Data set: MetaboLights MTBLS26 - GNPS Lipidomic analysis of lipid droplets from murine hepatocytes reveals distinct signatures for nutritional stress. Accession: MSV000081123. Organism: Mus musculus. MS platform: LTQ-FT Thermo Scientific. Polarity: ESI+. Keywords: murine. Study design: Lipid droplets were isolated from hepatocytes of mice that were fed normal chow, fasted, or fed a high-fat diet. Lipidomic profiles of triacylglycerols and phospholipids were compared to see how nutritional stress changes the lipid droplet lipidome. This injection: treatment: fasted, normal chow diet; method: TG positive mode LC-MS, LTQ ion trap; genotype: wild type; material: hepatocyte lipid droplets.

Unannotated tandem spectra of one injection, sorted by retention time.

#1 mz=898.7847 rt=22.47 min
(337.237 0.02);(339.298 0.02);(551.465 0.01);(552.430 0.01);(575.465 0.03);(576.472 0.05);(577.486 0.02);(599.471 0.46);(601.469 0.52);(603.480 0.04);(624.441 0.02);(625.532 0.01);(769.481 0.01);(783.560 0.01);(863.604 0.07);(880.583 0.07);(881.596 1.00)

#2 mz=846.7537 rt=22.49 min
(263.085 0.01);(313.364 0.03);(547.402 0.21);(549.436 0.56);(551.603 0.05);(573.416 1.00);(573.966 0.01);(575.431 0.70);(577.425 0.10);(601.446 0.24);(811.587 0.11);(828.593 0.01);(829.562 0.66)

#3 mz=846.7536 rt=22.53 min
(245.253 0.01);(263.107 0.02);(313.199 0.03);(319.232 0.01);(547.398 0.23);(548.873 0.01);(549.387 0.53);(551.532 0.02);(573.459 1.00);(575.434 0.76);(576.009 0.01);(577.439 0.10);(601.407 0.26);(603.540 0.02);(811.514 0.11);(829.538 0.56);(830.113 0.02)

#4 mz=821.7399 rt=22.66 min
(245.126 0.02);(263.256 0.04);(264.139 0.03);(285.228 0.01);(313.327 0.02);(314.381 0.01);(319.381 0.02);(519.388 0.02);(521.419 0.15);(522.418 0.20);(523.392 0.45);(524.413 0.68);(547.428 0.65);(548.409 1.00);(549.531 0.25);(550.438 0.42);(551.513 0.03);(552.402 0.04);(575.012 0.02);(575.534 0.46);(576.461 0.88);(577.415 0.11);(578.498 0.17);(603.360 0.03);(604.574 0.07);(786.075 0.01);(786.692 0.01);(804.442 0.24)

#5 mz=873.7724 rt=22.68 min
(261.150 0.01);(313.221 0.02);(573.450 0.18);(574.585 0.01);(575.455 0.48);(576.476 0.02);(577.464 0.06);(599.436 0.46);(600.484 0.03);(601.454 0.16);(743.485 0.01);(837.626 0.08);(855.604 1.00);(856.488 0.09)

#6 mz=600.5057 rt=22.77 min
(144.937 0.10);(146.977 0.10);(149.018 0.11);(156.957 0.07);(158.952 0.07);(161.041 0.14);(163.005 0.17);(173.027 0.09);(175.044 0.19);(177.064 0.11);(189.066 0.12);(199.055 0.08);(245.132 0.26);(249.100 0.07);(263.149 0.61);(264.143 0.13);(301.177 0.12);(317.207 0.17);(319.200 1.00);(320.197 0.26);(337.193 0.31);(338.234 0.09);(339.213 0.18);(507.439 0.12);(525.474 0.21);(526.477 0.10);(543.408 0.14);(544.471 0.08)

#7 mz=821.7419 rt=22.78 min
(245.200 0.03);(263.132 0.04);(519.388 0.01);(521.304 0.08);(522.408 0.17);(523.381 0.33);(524.441 0.71);(547.408 0.58);(548.323 1.00);(549.390 0.17);(550.388 0.31);(551.244 0.01);(552.605 0.04);(575.468 0.39);(576.472 0.79);(577.427 0.07);(578.488 0.13);(786.740 0.03);(804.522 0.25)

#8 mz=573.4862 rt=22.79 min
(134.953 0.28);(144.995 0.15);(146.970 0.15);(149.029 0.31);(159.002 0.11);(161.123 0.27);(163.003 0.30);(173.005 0.16);(175.031 0.27);(177.021 0.16);(187.058 0.11);(189.018 0.15);(219.106 0.28);(237.088 0.73);(243.127 0.17);(245.159 0.32);(261.205 0.16);(263.156 0.62);(301.190 0.12);(311.193 0.34);(313.200 0.58);(317.201 0.47);(319.154 1.00);(337.201 0.56);(339.295 0.19);(481.358 0.13);(499.385 0.50);(517.480 0.26)

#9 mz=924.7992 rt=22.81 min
(287.198 0.02);(294.159 0.01);(295.236 0.01);(313.287 0.03);(315.220 0.01);(337.094 0.01);(339.306 0.02);(575.429 0.07);(577.461 0.11);(578.396 0.08);(579.600 0.05);(599.495 0.02);(601.443 0.11);(603.449 0.27);(623.384 0.03);(624.679 0.01);(625.455 0.23);(627.418 0.13);(629.592 0.03);(650.530 0.02);(651.464 0.12);(769.598 0.01);(889.626 0.07);(907.609 1.00)

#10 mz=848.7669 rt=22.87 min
(245.294 0.01);(313.212 0.02);(548.455 0.03);(549.369 0.23);(550.439 0.07);(551.456 0.42);(552.401 0.02);(573.501 0.04);(574.445 0.18);(575.430 1.00);(576.508 0.06);(577.429 0.29);(578.580 0.02);(579.372 0.01);(602.342 0.04);(603.406 0.04);(813.502 0.05);(830.853 0.03);(831.535 0.19)

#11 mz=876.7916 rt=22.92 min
(263.205 0.01);(313.264 0.02);(314.246 0.02);(574.478 0.01);(575.464 0.18);(576.447 0.55);(577.453 0.55);(578.473 0.43);(579.459 0.33);(601.484 0.25);(602.475 0.73);(603.449 0.72);(604.505 0.07);(605.556 0.06);(840.862 0.02);(841.738 0.15);(858.488 0.09);(859.600 1.00)

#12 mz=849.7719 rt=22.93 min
(245.299 0.01);(263.142 0.02);(264.290 0.01);(313.163 0.03);(549.426 0.17);(550.433 0.17);(551.415 0.32);(552.425 0.29);(573.701 0.01);(574.511 0.02);(575.479 0.72);(576.454 1.00);(577.457 0.14);(578.476 0.19);(603.431 0.02);(604.567 0.04);(813.855 0.02);(814.533 0.02);(831.620 0.05);(832.601 0.17)

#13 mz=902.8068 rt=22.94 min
(339.183 0.02);(340.339 0.02);(599.453 0.01);(600.457 0.05);(601.487 0.50);(602.490 1.00);(603.480 0.61);(604.481 0.35);(605.498 0.15);(630.470 0.01);(866.673 0.06);(867.622 0.07);(884.648 0.63);(885.612 0.55)

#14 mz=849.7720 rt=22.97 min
(263.160 0.03);(264.271 0.01);(313.172 0.02);(314.241 0.01);(549.463 0.16);(550.448 0.19);(551.491 0.30);(552.463 0.31);(574.448 0.01);(575.451 0.78);(576.429 1.00);(577.469 0.16);(578.467 0.20);(603.489 0.01);(604.530 0.05);(814.545 0.02);(831.722 0.03);(832.498 0.12)

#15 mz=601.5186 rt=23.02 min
(144.975 0.09);(146.953 0.11);(148.943 0.22);(160.974 0.14);(163.018 0.19);(165.034 0.08);(171.064 0.07);(173.041 0.10);(175.067 0.16);(176.990 0.09);(189.082 0.20);(191.072 0.10);(245.198 0.26);(247.136 0.19);(263.168 0.72);(265.170 0.75);(283.147 0.06);(301.243 0.10);(319.206 1.00);(321.376 0.11);(335.239 0.07);(337.140 0.28);(339.230 0.52);(340.263 0.06);(509.443 0.09);(527.428 0.31);(545.444 0.21);(583.456 0.09)

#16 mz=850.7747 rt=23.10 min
(245.130 0.01);(263.138 0.01);(313.208 0.02);(314.251 0.01);(549.421 0.09);(550.444 0.18);(551.498 0.25);(552.447 0.38);(553.488 0.10);(575.466 0.45);(576.462 1.00);(577.460 0.45);(578.456 0.18);(579.519 0.05);(603.542 0.01);(604.501 0.03);(605.566 0.01);(832.500 0.08);(833.501 0.05)

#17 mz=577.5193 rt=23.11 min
(135.001 0.11);(136.962 0.08);(149.015 0.13);(150.964 0.10);(153.034 0.04);(163.024 0.11);(164.998 0.09);(174.982 0.04);(176.987 0.05);(205.055 0.05);(221.114 0.05);(237.033 0.05);(239.071 0.31);(240.069 0.04);(245.202 0.04);(246.218 0.06);(247.139 0.29);(263.157 0.10);(264.120 0.12);(265.184 1.00);(297.253 0.05);(313.228 0.25);(314.205 0.09);(315.241 0.04);(319.157 0.11);(320.292 0.19);(321.257 0.17);(503.471 0.13)

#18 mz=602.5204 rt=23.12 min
(147.001 0.10);(149.018 0.21);(161.003 0.15);(163.029 0.22);(173.022 0.08);(175.053 0.18);(177.037 0.14);(189.005 0.10);(191.181 0.11);(245.127 0.28);(247.154 0.23);(249.110 0.07);(263.142 0.71);(264.217 0.15);(265.196 0.81);(266.159 0.18);(301.206 0.11);(319.196 1.00);(320.252 0.27);(321.233 0.19);(337.207 0.17);(339.221 0.38);(340.252 0.10);(509.421 0.13);(527.458 0.32);(528.518 0.17);(545.411 0.17);(546.465 0.13)

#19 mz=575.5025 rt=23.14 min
(135.012 0.14);(137.097 0.07);(144.949 0.06);(147.097 0.11);(149.008 0.14);(151.007 0.06);(160.986 0.18);(162.994 0.25);(165.141 0.06);(173.000 0.06);(175.060 0.21);(177.072 0.12);(189.059 0.11);(191.085 0.07);(221.084 0.07);(237.092 0.19);(239.077 0.25);(245.145 0.34);(263.160 0.64);(265.151 0.13);(283.128 0.07);(301.210 0.09);(313.200 0.48);(319.187 1.00);(335.169 0.06);(339.250 0.09);(483.363 0.09);(501.419 0.23)

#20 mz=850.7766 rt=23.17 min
(263.166 0.02);(313.203 0.02);(314.279 0.02);(549.435 0.09);(550.480 0.18);(551.484 0.21);(552.449 0.35);(553.504 0.06);(575.496 0.44);(576.453 1.00);(577.413 0.24);(578.434 0.18);(579.448 0.03);(604.499 0.03);(814.608 0.01);(832.466 0.09);(833.534 0.03)

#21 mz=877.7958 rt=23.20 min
(319.128 0.01);(340.353 0.01);(530.462 0.01);(575.478 0.09);(576.506 0.30);(577.454 0.59);(578.491 0.58);(579.478 0.39);(580.505 0.29);(593.923 0.01);(597.489 0.02);(601.435 0.05);(602.489 0.37);(603.500 0.73);(604.444 0.63);(605.510 0.06);(606.408 0.05);(621.638 0.03);(748.617 0.01);(841.623 0.01);(842.714 0.12);(860.556 1.00);(861.063 0.05)

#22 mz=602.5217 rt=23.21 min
(146.993 0.09);(149.037 0.24);(161.007 0.12);(163.024 0.24);(173.044 0.09);(175.062 0.23);(177.037 0.17);(189.072 0.11);(245.185 0.31);(246.218 0.10);(247.161 0.21);(249.116 0.09);(263.132 0.62);(264.139 0.14);(265.169 0.83);(266.188 0.21);(301.210 0.12);(319.191 1.00);(320.223 0.25);(321.239 0.17);(337.201 0.21);(339.227 0.37);(340.308 0.10);(509.449 0.09);(527.446 0.31);(528.410 0.20);(545.403 0.17);(546.458 0.10)

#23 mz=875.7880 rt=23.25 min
(263.184 0.02);(313.220 0.02);(339.241 0.01);(575.463 0.66);(576.500 0.03);(577.437 0.52);(578.457 0.02);(601.441 1.00);(602.016 0.02);(602.573 0.03);(603.442 0.07);(839.637 0.08);(857.588 0.51);(858.646 0.03)

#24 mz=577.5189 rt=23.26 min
(134.924 0.19);(137.018 0.07);(139.012 0.04);(149.022 0.12);(150.982 0.12);(152.952 0.04);(162.989 0.09);(165.019 0.08);(167.061 0.04);(177.058 0.08);(209.064 0.03);(221.097 0.05);(237.080 0.04);(239.043 0.29);(245.147 0.04);(247.157 0.30);(263.143 0.07);(264.197 0.05);(265.174 1.00);(297.218 0.06);(303.125 0.04);(313.235 0.24);(314.249 0.05);(319.229 0.08);(320.200 0.16);(321.222 0.18);(502.606 0.04);(503.438 0.19)

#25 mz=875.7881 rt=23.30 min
(263.169 0.01);(313.230 0.03);(339.306 0.01);(573.453 0.01);(575.461 0.64);(576.541 0.04);(577.448 0.51);(578.443 0.03);(601.433 1.00);(602.367 0.06);(603.485 0.07);(839.625 0.07);(857.601 0.48);(858.576 0.05)

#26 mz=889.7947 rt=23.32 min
(351.323 1.00);(407.320 0.18);(491.457 0.24);(533.494 0.15);(602.687 0.22);(607.716 0.37);(791.676 0.11);(872.545 0.30)

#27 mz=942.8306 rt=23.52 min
(575.727 0.05);(576.635 0.24);(578.582 0.45);(602.674 0.10);(620.409 0.09);(896.516 1.00);(914.364 0.05)

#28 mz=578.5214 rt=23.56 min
(134.995 0.13);(135.980 0.04);(137.071 0.05);(148.982 0.13);(150.982 0.07);(152.935 0.03);(163.017 0.08);(165.034 0.08);(177.072 0.04);(191.040 0.04);(221.082 0.03);(237.104 0.04);(239.026 0.32);(240.058 0.10);(247.158 0.25);(248.178 0.08);(265.182 1.00);(266.166 0.35);(297.191 0.03);(313.191 0.17);(314.220 0.09);(319.190 0.03);(320.213 0.06);(321.176 0.20);(322.261 0.06);(503.426 0.14);(504.402 0.08);(521.240 0.03)

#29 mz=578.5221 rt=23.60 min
(134.985 0.13);(135.957 0.03);(137.079 0.08);(138.968 0.03);(149.032 0.12);(150.029 0.03);(150.972 0.09);(152.975 0.03);(163.057 0.05);(164.054 0.03);(165.024 0.08);(177.035 0.05);(191.118 0.03);(221.051 0.05);(239.090 0.30);(240.097 0.08);(247.164 0.22);(248.247 0.07);(265.175 1.00);(266.199 0.38);(297.367 0.03);(313.202 0.18);(314.269 0.10);(320.205 0.04);(321.220 0.16);(322.207 0.05);(503.424 0.09);(504.522 0.08)

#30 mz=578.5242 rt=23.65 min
(134.993 0.11);(136.978 0.07);(149.027 0.13);(150.059 0.03);(151.000 0.08);(152.004 0.03);(152.953 0.03);(163.027 0.07);(165.042 0.06);(172.991 0.03);(177.073 0.05);(221.080 0.04);(239.048 0.28);(240.069 0.09);(247.137 0.29);(248.194 0.08);(264.221 0.03);(265.168 1.00);(266.180 0.38);(297.230 0.03);(303.197 0.03);(313.225 0.18);(314.193 0.11);(320.225 0.03);(321.220 0.18);(322.243 0.07);(503.447 0.07);(504.440 0.10)

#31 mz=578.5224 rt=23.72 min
(134.995 0.10);(135.964 0.03);(136.981 0.06);(138.074 0.03);(138.905 0.03);(149.056 0.09);(150.063 0.03);(151.003 0.08);(152.005 0.03);(153.055 0.03);(163.000 0.08);(164.966 0.07);(177.069 0.03);(179.165 0.03);(221.113 0.05);(239.053 0.28);(240.156 0.10);(247.133 0.25);(248.163 0.11);(265.152 1.00);(266.166 0.35);(313.193 0.16);(314.247 0.10);(320.224 0.03);(321.247 0.16);(322.241 0.08);(503.443 0.12);(504.402 0.10)

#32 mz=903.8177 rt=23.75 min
(339.282 0.02);(340.229 0.01);(575.529 0.04);(576.488 0.04);(577.431 0.01);(601.473 0.22);(602.502 0.35);(603.476 1.00);(604.479 0.97);(605.504 0.19);(606.477 0.12);(629.456 0.05);(630.530 0.10);(867.363 0.02);(868.666 0.07);(885.662 0.28);(886.612 0.45)

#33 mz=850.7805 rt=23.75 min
(264.300 0.01);(313.359 0.01);(549.566 0.04);(550.515 0.09);(551.459 0.40);(552.470 0.23);(553.476 0.11);(575.511 0.27);(576.449 0.59);(577.425 1.00);(578.457 0.10);(579.449 0.05);(815.543 0.01);(832.614 0.03);(833.470 0.09)

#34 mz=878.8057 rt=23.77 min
(315.252 0.01);(576.484 0.07);(577.497 0.37);(578.472 1.00);(579.451 0.97);(580.474 0.10);(581.544 0.06);(602.472 0.04);(603.563 0.25);(604.531 0.61);(605.512 0.64);(607.573 0.01);(843.790 0.03);(861.530 0.51)

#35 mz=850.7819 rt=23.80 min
(549.440 0.03);(550.493 0.02);(551.437 0.36);(552.451 0.12);(553.421 0.05);(575.451 0.08);(576.488 0.25);(577.439 1.00);(578.504 0.05);(579.595 0.03);(833.541 0.06)

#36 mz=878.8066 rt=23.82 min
(575.500 0.03);(576.470 0.10);(577.461 0.47);(578.465 1.00);(579.441 0.54);(580.474 0.07);(581.510 0.04);(602.516 0.02);(603.478 0.31);(604.488 0.70);(605.489 0.39);(843.556 0.02);(860.695 0.18);(861.606 0.25)

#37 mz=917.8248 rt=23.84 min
(263.091 0.03);(317.138 0.05);(327.727 0.02);(361.314 0.05);(391.411 0.05);(435.776 0.07);(491.545 0.03);(537.909 0.03);(562.545 0.03);(577.455 0.02);(579.729 0.07);(590.767 0.05);(592.820 0.12);(597.545 0.03);(602.536 0.15);(603.441 0.38);(604.717 0.13);(616.455 0.02);(617.641 0.13);(618.423 0.50);(619.643 0.31);(620.557 0.16);(635.685 0.05);(807.455 0.02);(871.730 0.14);(882.627 0.12);(899.497 0.05);(900.530 1.00)

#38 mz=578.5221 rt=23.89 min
(134.981 0.14);(136.976 0.07);(138.986 0.02);(149.015 0.14);(150.024 0.02);(151.003 0.08);(152.013 0.03);(153.026 0.05);(163.022 0.06);(165.014 0.09);(177.056 0.04);(191.078 0.03);(221.154 0.06);(239.047 0.32);(240.062 0.09);(247.168 0.30);(248.156 0.09);(265.191 1.00);(266.192 0.34);(297.239 0.03);(303.132 0.03);(313.184 0.18);(314.340 0.06);(321.226 0.16);(322.168 0.04);(503.440 0.11);(504.382 0.08);(521.495 0.03)

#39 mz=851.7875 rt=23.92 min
(550.475 0.01);(551.524 0.32);(552.408 0.34);(576.493 0.02);(577.419 0.71);(578.438 1.00);(579.549 0.01);(833.541 0.02);(834.505 0.06)

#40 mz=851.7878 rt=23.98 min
(551.480 0.26);(552.455 0.30);(577.422 0.68);(578.459 1.00);(834.396 0.08)

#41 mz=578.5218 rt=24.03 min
(134.975 0.12);(135.981 0.04);(137.049 0.07);(149.040 0.12);(150.980 0.09);(153.018 0.03);(163.034 0.08);(165.012 0.08);(173.050 0.03);(177.015 0.04);(179.129 0.03);(191.022 0.03);(221.049 0.05);(237.189 0.02);(239.025 0.33);(240.053 0.12);(247.168 0.31);(248.184 0.15);(265.179 1.00);(266.175 0.39);(297.241 0.04);(313.173 0.17);(314.225 0.08);(321.290 0.13);(322.215 0.06);(503.376 0.09);(504.462 0.10);(522.380 0.03)

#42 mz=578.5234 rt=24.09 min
(134.995 0.11);(137.006 0.06);(138.971 0.03);(148.979 0.10);(149.975 0.02);(150.994 0.07);(152.967 0.03);(163.074 0.06);(165.007 0.06);(177.027 0.04);(179.014 0.02);(191.078 0.02);(221.068 0.04);(239.082 0.28);(240.037 0.08);(247.170 0.23);(248.158 0.09);(265.201 1.00);(266.142 0.36);(297.223 0.03);(303.220 0.02);(313.204 0.17);(314.314 0.06);(321.255 0.13);(322.281 0.05);(503.423 0.08);(504.555 0.08);(521.359 0.03)

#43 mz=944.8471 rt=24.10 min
(394.947 0.10);(577.412 0.09);(578.528 0.34);(603.449 0.68);(604.545 0.41);(634.539 0.15);(644.818 0.03);(646.364 0.04);(661.405 0.09);(673.595 0.08);(870.182 0.03);(898.694 1.00);(916.727 0.05);(927.884 0.27)

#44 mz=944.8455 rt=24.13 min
(577.581 0.63);(578.515 0.84);(600.000 0.05);(603.591 0.12);(604.492 0.62);(605.505 0.09);(644.909 0.04);(647.556 0.19);(661.727 0.04);(898.504 1.00);(916.738 0.18);(927.773 0.16)

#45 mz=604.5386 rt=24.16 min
(149.004 0.11);(151.073 0.06);(163.016 0.08);(165.045 0.05);(173.041 0.03);(177.032 0.05);(187.019 0.02);(191.139 0.03);(205.093 0.03);(223.096 0.02);(247.171 0.26);(248.192 0.07);(263.173 0.05);(265.163 1.00);(266.180 0.23);(303.169 0.02);(319.198 0.07);(320.235 0.03);(321.235 0.17);(322.227 0.04);(323.303 0.03);(339.242 0.22);(340.223 0.07);(341.233 0.02);(511.456 0.02);(529.445 0.14);(530.457 0.08);(547.427 0.03)

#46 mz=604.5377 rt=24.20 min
(149.089 0.10);(151.016 0.05);(152.961 0.03);(163.010 0.06);(165.009 0.05);(173.122 0.02);(177.068 0.04);(191.028 0.03);(205.147 0.02);(247.149 0.31);(248.181 0.06);(263.141 0.06);(265.169 1.00);(266.180 0.22);(303.212 0.03);(319.238 0.06);(320.227 0.02);(321.233 0.16);(322.273 0.05);(323.226 0.03);(337.261 0.03);(339.255 0.22);(340.272 0.05);(341.239 0.02);(511.461 0.02);(529.458 0.13);(530.486 0.06);(547.286 0.02)

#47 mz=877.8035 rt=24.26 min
(575.415 0.07);(577.417 1.00);(578.465 0.10);(579.485 0.06);(603.424 0.61);(604.403 0.08);(859.574 0.15);(860.620 0.03)

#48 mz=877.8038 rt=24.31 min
(575.464 0.09);(577.458 1.00);(578.362 0.09);(579.478 0.06);(603.467 0.66);(604.472 0.05);(841.642 0.01);(859.500 0.16);(860.437 0.03)

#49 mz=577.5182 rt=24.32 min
(134.964 0.13);(136.958 0.05);(149.084 0.09);(151.000 0.07);(152.959 0.02);(163.098 0.08);(165.011 0.08);(173.103 0.02);(176.982 0.03);(179.161 0.02);(187.200 0.02);(191.084 0.03);(205.207 0.02);(221.153 0.04);(237.121 0.02);(239.004 0.29);(247.220 0.19);(257.289 0.02);(265.178 1.00);(295.228 0.02);(297.262 0.03);(303.159 0.03);(311.268 0.02);(313.237 0.21);(321.200 0.14);(337.087 0.02);(503.406 0.14);(521.435 0.02)

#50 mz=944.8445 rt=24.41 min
(247.273 0.05);(262.771 0.10);(320.000 0.04);(576.548 0.22);(577.474 0.57);(578.579 0.99);(603.633 0.19);(604.590 0.76);(606.818 0.05);(617.130 0.14);(644.818 0.04);(660.587 0.09);(661.909 0.04);(898.736 1.00);(927.364 0.04);(927.907 0.17)

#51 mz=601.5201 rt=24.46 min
(147.070 0.09);(149.074 0.20);(161.109 0.12);(163.074 0.15);(173.062 0.06);(175.039 0.17);(177.054 0.12);(189.108 0.07);(191.155 0.09);(203.168 0.08);(213.192 0.07);(235.092 0.06);(245.103 0.23);(247.239 0.26);(261.270 0.06);(263.120 0.60);(264.781 0.07);(265.302 0.51);(277.111 0.06);(301.216 0.13);(319.177 1.00);(321.191 0.18);(335.263 0.07);(337.229 0.24);(339.332 0.29);(509.442 0.22);(527.417 0.57);(545.436 0.43)
